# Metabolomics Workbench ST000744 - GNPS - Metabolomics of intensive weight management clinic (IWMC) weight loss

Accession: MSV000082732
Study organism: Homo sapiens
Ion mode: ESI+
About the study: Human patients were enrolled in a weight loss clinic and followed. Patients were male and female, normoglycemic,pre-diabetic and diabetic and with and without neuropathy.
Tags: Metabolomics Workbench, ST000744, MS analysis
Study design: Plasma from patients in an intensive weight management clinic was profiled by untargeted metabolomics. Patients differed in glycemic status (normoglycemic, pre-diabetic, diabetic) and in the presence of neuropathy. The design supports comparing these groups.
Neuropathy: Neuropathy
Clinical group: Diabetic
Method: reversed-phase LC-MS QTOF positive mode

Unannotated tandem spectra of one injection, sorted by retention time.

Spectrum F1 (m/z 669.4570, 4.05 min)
m/z (Th) = 59.0628 203.1438 219.1737 237.1707 279.0970 279.1318 391.3106 413.2664 540.3068 596.3599 609.4464 652.3493 652.4756 667.4066
norm. int. = 233 41 1000 51 161 44 87 154 51 549 41 261 113 43

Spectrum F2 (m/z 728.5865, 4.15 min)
m/z (Th) = 133.0861 177.1111 219.1737 279.1571 301.1437 337.1321 338.3365 341.3476 385.3565 391.2761 459.2803 711.5684 711.6036 728.5863
norm. int. = 17 9 87 9 16 11 29 18 9 20 16 123 15 1000

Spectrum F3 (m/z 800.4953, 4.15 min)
m/z (Th) = 149.0216 150.0255 167.0359 279.1596 280.1651 391.2838 392.2875 393.2893 409.2627 409.3208 410.3168 413.2649 430.2427 800.5016
norm. int. = 130 46 48 50 46 354 506 322 45 37 38 50 63 1000

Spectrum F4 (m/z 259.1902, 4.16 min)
m/z (Th) = 59.0658 88.1143 98.9746 103.0935 128.9601 140.0692 158.0107 172.1044 173.1355 180.9796 199.0384 200.1344 242.1811 244.2039
norm. int. = 57 53 536 35 32 40 1000 33 34 103 60 92 44 40

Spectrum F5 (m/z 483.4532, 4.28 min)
m/z (Th) = 59.0618 270.2741 427.2811 442.2987 442.3256 447.4215 448.3761 465.2516 465.3632 465.3839 466.3873 466.4203 466.4547 483.4499
norm. int. = 302 73 43 123 87 58 95 52 44 78 59 44 74 1000

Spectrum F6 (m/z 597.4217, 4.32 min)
m/z (Th) = 133.0846 263.2271 264.2397 281.2414 319.1944 327.1975 498.4732 516.4790 526.4675 544.4832 561.4967 562.4932 580.5000 597.4263
norm. int. = 28 32 46 30 29 32 39 85 71 580 34 685 912 1000

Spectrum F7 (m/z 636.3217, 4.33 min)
m/z (Th) = 59.0609 184.0673 220.0791 341.0785 507.1828 522.9664 531.9666 563.2197 563.2466 589.2844 619.3004 619.4133 619.4825 636.3204
norm. int. = 42 63 88 31 38 29 39 30 34 165 1000 32 127 179

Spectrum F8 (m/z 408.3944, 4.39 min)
m/z (Th) = 57.0725 59.0624 71.0866 113.1322 121.0274 149.0230 167.0338 261.1480 279.1598 391.2832 408.3911
norm. int. = 15 14 40 40 17 1000 142 35 112 711 35

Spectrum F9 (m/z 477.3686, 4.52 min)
m/z (Th) = 147.1158 159.0798 193.0394 213.1632 215.1425 223.0503 243.1741 271.2044 279.1128 305.0332 335.1773 361.0959 417.1595 477.3698
norm. int. = 21 22 21 34 105 157 41 165 278 151 538 370 1000 46

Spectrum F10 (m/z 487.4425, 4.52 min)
m/z (Th) = 59.0624 97.0770 145.1051 145.1097 159.0832 175.1496 179.0017 187.1510 197.1329 239.1843 329.2331 349.2560 427.2388 469.3401
norm. int. = 804 125 113 97 84 124 71 91 94 206 73 162 124 1000

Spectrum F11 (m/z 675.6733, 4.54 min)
m/z (Th) = 184.0735 185.0754 186.0789 254.2501 303.3064 309.2409 321.3122 338.3418 397.2988 615.4249 616.1745 657.5089 658.5516 675.6775
norm. int. = 675 240 108 20 32 22 123 1000 59 56 56 27 37 632

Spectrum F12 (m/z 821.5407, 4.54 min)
m/z (Th) = 184.0754 219.1731 350.1707 385.1624 393.2814 430.2397 431.2489 568.3231 568.3458 603.3623 761.3881 786.4755 786.5215 804.5279
norm. int. = 127 326 712 48 81 101 34 344 245 120 67 181 1000 162
